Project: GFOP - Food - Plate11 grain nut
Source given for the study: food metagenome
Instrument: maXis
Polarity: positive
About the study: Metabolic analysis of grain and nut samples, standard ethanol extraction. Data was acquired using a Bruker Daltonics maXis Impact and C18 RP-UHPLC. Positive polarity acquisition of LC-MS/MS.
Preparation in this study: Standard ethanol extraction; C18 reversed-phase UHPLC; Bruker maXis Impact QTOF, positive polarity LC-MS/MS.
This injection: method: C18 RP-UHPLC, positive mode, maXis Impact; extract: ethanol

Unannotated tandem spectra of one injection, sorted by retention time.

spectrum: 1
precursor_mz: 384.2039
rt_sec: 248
peaks:
  156.1384: 14
  178.1197: 25
  183.1490: 30
  196.1299: 5
  205.1304: 100
  206.1372: 9

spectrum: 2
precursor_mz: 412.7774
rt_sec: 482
peaks:
  86.0961: 5
  124.9979: 9
  163.0148: 17
  184.0725: 10
  246.9867: 5
  319.1960: 14
  337.2034: 100
  338.2092: 16
  339.2191: 11
  341.1943: 6
  341.2341: 9
  355.2170: 17
  357.2317: 7
  359.2471: 16

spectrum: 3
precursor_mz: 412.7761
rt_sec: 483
peaks:
  86.0988: 5
  124.9983: 10
  154.9392: 4
  163.0137: 6
  184.0727: 6
  319.1920: 15
  320.1959: 5
  337.2041: 100
  338.2084: 23
  339.2167: 7
  341.2357: 10
  355.2127: 16
  357.2334: 6
  359.2469: 7

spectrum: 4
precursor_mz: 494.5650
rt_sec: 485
peaks:
  337.2045: 9
  494.5656: 100

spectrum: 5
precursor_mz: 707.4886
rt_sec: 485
peaks:
  291.2340: 5
  707.4911: 100

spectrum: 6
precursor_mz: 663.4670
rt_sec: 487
peaks:
  622.0338: 13
  663.4631: 100

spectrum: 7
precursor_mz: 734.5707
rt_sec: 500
peaks:
  184.0730: 100
  185.0739: 11
  734.5702: 12

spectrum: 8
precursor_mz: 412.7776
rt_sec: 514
peaks:
  86.0958: 5
  125.0005: 14
  163.0154: 21
  184.0745: 8
  319.1947: 21
  337.2048: 100
  338.2096: 20
  339.2162: 14
  341.2005: 6
  355.2158: 16
  356.2221: 5
  359.2494: 9

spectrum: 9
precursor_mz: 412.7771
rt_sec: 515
peaks:
  86.0963: 8
  125.0016: 5
  163.0145: 27
  319.1911: 24
  337.2040: 100
  338.2097: 21
  339.2140: 6
  341.2292: 7
  355.2134: 15
  357.2273: 5
  359.2433: 10

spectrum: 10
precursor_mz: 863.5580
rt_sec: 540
peaks:
  95.0874: 5
  184.0726: 25
  262.0510: 6
  263.2365: 4
  283.0182: 4
  341.3061: 6
  506.3588: 4
  601.5196: 17
  602.5088: 8
  603.5344: 100
  604.5415: 45
  605.5397: 8
  749.5112: 4
  808.5859: 12
  809.5751: 5
  860.5269: 5

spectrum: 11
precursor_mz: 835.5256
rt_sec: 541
peaks:
  95.0844: 5
  109.0982: 4
  184.0735: 9
  239.2383: 9
  313.2785: 8
  573.4856: 24
  574.4957: 16
  575.5035: 100
  576.5049: 49
  577.5156: 36
  578.5195: 16

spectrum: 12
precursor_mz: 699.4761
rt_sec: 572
peaks:
  95.0861: 10
  109.0999: 4
  117.0893: 6
  123.1152: 6
  245.2230: 5
  263.2351: 7
  265.2478: 4
  313.2804: 7
  337.2707: 10
  339.2864: 4
  575.5048: 68
  576.5080: 19
  577.5140: 4
  599.5038: 26
  600.5027: 15
  601.5123: 13
  602.5284: 7
  603.5308: 9
  699.4735: 100

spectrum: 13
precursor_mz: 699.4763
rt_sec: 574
peaks:
  95.0853: 13
  109.1000: 12
  117.0899: 5
  123.1160: 6
  133.1086: 4
  183.0417: 6
  245.2330: 8
  263.2377: 10
  264.2420: 4
  308.2955: 6
  313.2738: 6
  314.2770: 5
  337.2726: 11
  338.2736: 4
  339.2850: 5
  573.4943: 6
  575.5049: 79
  576.5092: 22
  577.5195: 4
  598.4830: 5
  599.4253: 4
  599.5010: 34
  600.5042: 8
  601.5139: 17
  602.5218: 6
  603.5306: 8
  696.4519: 5
  699.4764: 100

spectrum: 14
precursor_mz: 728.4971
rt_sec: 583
peaks:
  184.0736: 13
  337.1671: 3
  599.4667: 4
  599.5053: 8
  600.5101: 4
  601.5148: 29
  602.5179: 10
  603.5307: 3
  725.4954: 3
  728.4961: 100

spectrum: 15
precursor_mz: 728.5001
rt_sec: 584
peaks:
  183.0422: 5
  184.0704: 10
  599.4977: 7
  600.5010: 5
  601.5217: 28
  602.5135: 6
  728.4971: 100

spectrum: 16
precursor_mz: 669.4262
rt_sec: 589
peaks:
  261.2184: 4
  573.4818: 8
  574.4933: 4
  575.5037: 15
  646.4222: 5
  667.4024: 11
  669.4288: 100

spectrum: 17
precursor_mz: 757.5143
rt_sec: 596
peaks:
  184.0727: 100
  185.0759: 4
  757.5180: 12

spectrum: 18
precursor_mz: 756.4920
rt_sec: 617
peaks:
  184.0725: 100
  575.5057: 9
  756.4948: 41

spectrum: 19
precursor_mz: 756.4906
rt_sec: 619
peaks:
  184.0725: 100
  575.5015: 10
  756.4931: 51

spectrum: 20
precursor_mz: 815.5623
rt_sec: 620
peaks:
  117.0890: 2
  175.1306: 2
  184.0731: 37
  185.0707: 2
  186.1227: 2
  337.1049: 4
  389.2513: 2
  563.3885: 2
  621.4263: 2
  675.6354: 2
  679.4655: 3
  812.6185: 4
  813.4665: 2
  813.6160: 3
  815.5600: 100

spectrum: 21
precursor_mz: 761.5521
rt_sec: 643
peaks:
  81.0722: 4
  183.0422: 7
  184.0728: 100
  185.0776: 6
  239.2368: 7
  263.2368: 4
  313.2725: 8
  575.5029: 86
  576.5092: 32
  577.5195: 72
  578.5214: 25

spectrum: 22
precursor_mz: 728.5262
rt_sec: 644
peaks:
  83.0851: 5
  109.1013: 4
  121.0998: 7
  135.1177: 5
  148.9968: 100
  149.1351: 6
  150.0006: 6
  167.0083: 9
  183.0398: 10
  247.2431: 5
  263.2336: 5
  265.2540: 12
  337.2695: 5
  338.2742: 7
  339.2823: 8
  469.2688: 10
  577.5168: 36
  578.5236: 12
  579.5252: 5
  599.5002: 53
  600.5062: 20
  601.5169: 81
  602.5241: 31
  603.5319: 47
  604.5394: 13
  725.5082: 67
  726.4473: 5
  726.5156: 34

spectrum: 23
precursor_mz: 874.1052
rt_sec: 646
peaks:
  175.1325: 2
  186.1241: 3
  331.2178: 2
  447.2937: 2
  505.3263: 4
  563.3666: 2
  737.5037: 3
  872.5948: 12
  874.1032: 100

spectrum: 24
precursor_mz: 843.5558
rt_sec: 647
peaks:
  87.0450: 3
  184.0726: 3
  203.1213: 2
  475.2812: 5
  533.3249: 3
  591.3862: 4
  603.5369: 3
  649.4063: 2
  707.4543: 4
  765.5120: 2
  823.5318: 3
  841.0696: 2
  843.5546: 100

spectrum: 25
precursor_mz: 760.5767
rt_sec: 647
peaks:
  83.0879: 4
  95.0873: 6
  183.0421: 7
  184.0724: 100
  185.0741: 7
  239.2404: 5
  313.2745: 8
  337.2736: 5
  575.5022: 96
  576.5073: 39
  577.5185: 90
  578.5187: 25
  579.5239: 5
  758.5580: 6
  760.5764: 7

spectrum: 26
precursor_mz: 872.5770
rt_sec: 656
peaks:
  87.0452: 3
  115.0760: 3
  157.1201: 3
  184.0758: 6
  287.1801: 3
  475.2878: 6
  476.2898: 2
  533.3295: 5
  591.3778: 4
  649.4142: 5
  707.4463: 3
  823.5286: 5
  849.5695: 2
  870.0911: 3
  872.5751: 100

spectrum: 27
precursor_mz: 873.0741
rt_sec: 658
peaks:
  87.0442: 3
  117.0894: 3
  200.1200: 4
  203.1270: 3
  229.1420: 3
  417.2440: 4
  475.2908: 4
  533.3264: 2
  591.3643: 3
  592.3744: 2
  649.4143: 4
  765.4931: 3
  870.5708: 2
  870.6134: 3
  873.0784: 100

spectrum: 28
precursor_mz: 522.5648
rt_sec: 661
peaks:
  270.2787: 4
  520.5767: 14
  522.5615: 100

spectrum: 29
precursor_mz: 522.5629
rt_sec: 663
peaks:
  270.2764: 3
  298.3080: 4
  520.5800: 6
  522.5615: 100

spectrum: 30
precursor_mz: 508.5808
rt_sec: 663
peaks:
  506.5718: 5
  508.5812: 100

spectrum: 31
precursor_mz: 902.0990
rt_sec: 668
peaks:
  200.1251: 2
  258.1590: 2
  417.2446: 2
  475.2902: 4
  476.2911: 3
  575.5074: 3
  591.3730: 3
  649.4128: 3
  650.4166: 2
  707.4534: 3
  708.4460: 2
  765.4976: 4
  899.6099: 3
  900.1282: 2
  902.0996: 100

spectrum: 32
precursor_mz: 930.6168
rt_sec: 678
peaks:
  117.0894: 3
  337.1704: 5
  533.3330: 5
  575.5039: 15
  576.5121: 5
  577.5125: 11
  578.5121: 3
  591.3843: 3
  601.5182: 3
  603.5310: 19
  604.5419: 8
  605.5530: 8
  606.5458: 3
  649.4138: 3
  707.4531: 4
  737.5071: 3
  765.5021: 5
  823.5270: 3
  928.1469: 4
  928.6435: 3
  930.6185: 100

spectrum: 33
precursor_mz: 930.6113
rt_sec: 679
peaks:
  87.0432: 2
  99.0788: 2
  117.0901: 2
  475.2892: 5
  575.5002: 9
  576.4688: 2
  576.5089: 4
  577.5176: 7
  579.5292: 2
  603.5369: 8
  604.5443: 5
  605.5451: 4
  649.4240: 3
  707.4681: 2
  765.4957: 2
  928.1318: 3
  930.6162: 100

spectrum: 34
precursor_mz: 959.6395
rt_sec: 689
peaks:
  157.1047: 5
  186.1223: 4
  273.1975: 4
  417.2504: 3
  475.2963: 5
  591.3763: 4
  603.5308: 14
  604.5338: 7
  605.5472: 10
  621.4142: 3
  957.1592: 3
  957.6514: 4
  959.6404: 100

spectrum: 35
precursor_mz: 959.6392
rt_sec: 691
peaks:
  99.0813: 3
  157.1206: 6
  417.2422: 3
  533.3199: 4
  603.5403: 8
  604.5397: 8
  605.5504: 3
  649.4064: 5
  679.4528: 3
  765.5026: 3
  957.1580: 3
  959.6395: 100

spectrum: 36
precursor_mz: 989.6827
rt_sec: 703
peaks:
  157.1218: 5
  986.6824: 5
  989.6767: 100

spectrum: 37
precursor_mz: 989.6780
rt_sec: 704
peaks:
  533.3343: 3
  989.6774: 100

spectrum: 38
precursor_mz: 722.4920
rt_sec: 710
peaks:
  148.9971: 14
  439.2074: 6
  495.2677: 71
  496.2686: 19
  497.2799: 5
  551.3301: 100
  552.3323: 32
  575.5073: 5
  577.5255: 7
  578.5131: 4
  597.4852: 4
  599.5004: 11
  607.3911: 90
  608.3947: 35
  609.3944: 7
  663.4528: 65
  664.4562: 31
  665.4599: 6
  685.4377: 53
  686.4423: 18

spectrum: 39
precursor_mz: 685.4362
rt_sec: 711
peaks:
  685.4357: 100

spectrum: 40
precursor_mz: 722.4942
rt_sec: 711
peaks:
  148.9968: 29
  439.2066: 10
  495.2679: 69
  496.2689: 18
  551.2576: 6
  551.3296: 100
  552.3343: 33
  553.3296: 5
  577.5140: 14
  597.4794: 11
  599.5060: 17
  600.5205: 5
  607.3922: 87
  608.3942: 37
  609.3895: 6
  663.4498: 53
  664.4602: 27
  665.4529: 6
  685.4401: 45
  686.3991: 8
  686.4407: 10

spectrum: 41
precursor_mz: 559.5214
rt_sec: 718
peaks:
  559.3823: 6
  559.4561: 5
  559.5161: 100

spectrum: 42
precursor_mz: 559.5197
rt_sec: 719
peaks:
  559.3856: 7
  559.5189: 100
